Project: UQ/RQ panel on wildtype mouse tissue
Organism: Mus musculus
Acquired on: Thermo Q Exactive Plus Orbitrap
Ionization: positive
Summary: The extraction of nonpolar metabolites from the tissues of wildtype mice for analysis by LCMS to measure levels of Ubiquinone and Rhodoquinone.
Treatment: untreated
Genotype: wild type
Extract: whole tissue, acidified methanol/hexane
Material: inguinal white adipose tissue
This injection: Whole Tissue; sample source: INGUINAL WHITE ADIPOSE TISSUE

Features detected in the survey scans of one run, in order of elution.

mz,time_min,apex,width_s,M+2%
603.5,1.74,1.4e4,2,-
605.5,1.75,1.4e4,1,-
686.2,1.76,1.2e4,138,-
792.6,1.77,3.5e4,3,-
605.5,1.77,1.4e4,1,-
766.5,1.77,1.2e4,8,-
701.4,1.77,1.0e4,1,-
760.6,1.78,2.2e4,16,-
758.6,1.78,1.6e4,65,-
603.5,1.78,1.4e4,2,-
605.5,1.79,1.4e4,1,-
768.6,1.81,4.7e4,5,-
634.5,1.83,1.2e4,36,-
644.5,1.83,1.0e4,22,-
605.5,1.83,1.2e4,1,-
605.5,1.85,1.5e4,1,-
603.5,1.85,1.4e4,4,-
815.7,1.85,8.8e3,3,-
787.6,1.86,9.1e3,12,-
605.5,1.87,1.3e4,1,-
766.5,1.87,1.1e4,6,-
836.5,1.88,1.2e4,16,-
605.5,1.89,1.3e4,2,-
603.5,1.90,1.8e4,2,-
734.6,1.91,1.2e4,2,-
605.5,1.92,1.3e4,1,-
603.5,1.92,1.2e4,1,-
787.6,1.93,8.8e3,3,-
605.5,1.94,1.3e4,1,-
664.5,1.95,2.5e4,4,-
603.5,1.95,1.5e4,2,-
663.5,1.95,3.2e4,8,-
678.5,1.95,1.1e4,19,-
620.4,1.96,1.6e4,62,-
708.5,1.96,1.4e4,41,-
625.4,1.96,9.0e3,3,-
769.6,1.97,2.9e4,22,-
627.5,1.97,1.6e4,118,-
603.5,1.98,1.5e4,1,-
703.6,1.99,1.0e4,12,-
605.5,2.00,1.4e4,2,-
603.5,2.01,1.6e4,2,-
605.5,2.01,1.2e4,1,-
718.5,2.02,9.3e3,41,-
605.5,2.05,1.3e4,2,-
815.7,2.05,9.1e3,2,-
708.5,2.07,1.2e4,1,-
605.5,2.08,1.4e4,1,-
836.5,2.08,1.1e4,8,-
664.5,2.09,2.4e4,13,-
787.6,2.10,1.0e4,9,-
605.5,2.10,1.4e4,1,-
760.6,2.10,2.3e4,22,-
605.5,2.12,1.5e4,1,-
603.5,2.12,1.4e4,2,-
605.5,2.12,1.4e4,1,-
734.6,2.13,1.5e4,34,-
684.2,2.13,1.8e4,32,-
603.5,2.13,1.4e4,3,-
605.5,2.14,1.4e4,1,-
815.7,2.15,8.9e3,2,-
605.5,2.15,1.4e4,1,-
605.5,2.16,1.3e4,1,-
603.5,2.19,1.6e4,2,-
605.5,2.19,1.2e4,1,-
834.2,2.19,1.1e4,20,-
603.5,2.21,1.4e4,1,-
836.5,2.21,1.1e4,14,-
664.5,2.22,2.6e4,33,-
603.5,2.24,1.5e4,2,-
605.5,2.26,1.4e4,2,-
603.5,2.27,1.8e4,2,-
601.5,2.27,1.7e4,48,-
605.5,2.27,1.3e4,1,-
776.6,2.28,9.7e3,9,-
603.5,2.29,1.5e4,2,-
605.5,2.32,1.3e4,2,-
769.6,2.33,3.2e4,68,-
603.5,2.33,1.5e4,1,-
605.5,2.34,1.5e4,1,-
770.6,2.35,1.1e4,34,-
601.5,2.37,1.1e4,3,-
603.5,2.38,1.6e4,3,-
663.5,2.39,3.0e4,61,-
760.6,2.41,2.2e4,4,-
634.5,2.41,1.2e4,21,-
766.5,2.41,1.2e4,39,-
603.5,2.41,1.7e4,2,-
605.5,2.42,1.4e4,2,-
605.5,2.43,1.3e4,1,-
605.5,2.44,1.3e4,1,-
818.6,2.46,9.0e3,8,-
603.5,2.47,1.4e4,2,-
787.6,2.47,1.1e4,35,-
605.5,2.47,1.4e4,1,-
836.5,2.47,1.1e4,6,-
605.5,2.49,1.5e4,3,-
603.5,2.50,1.6e4,2,-
601.5,2.51,1.5e4,10,-
603.5,2.54,1.4e4,1,-
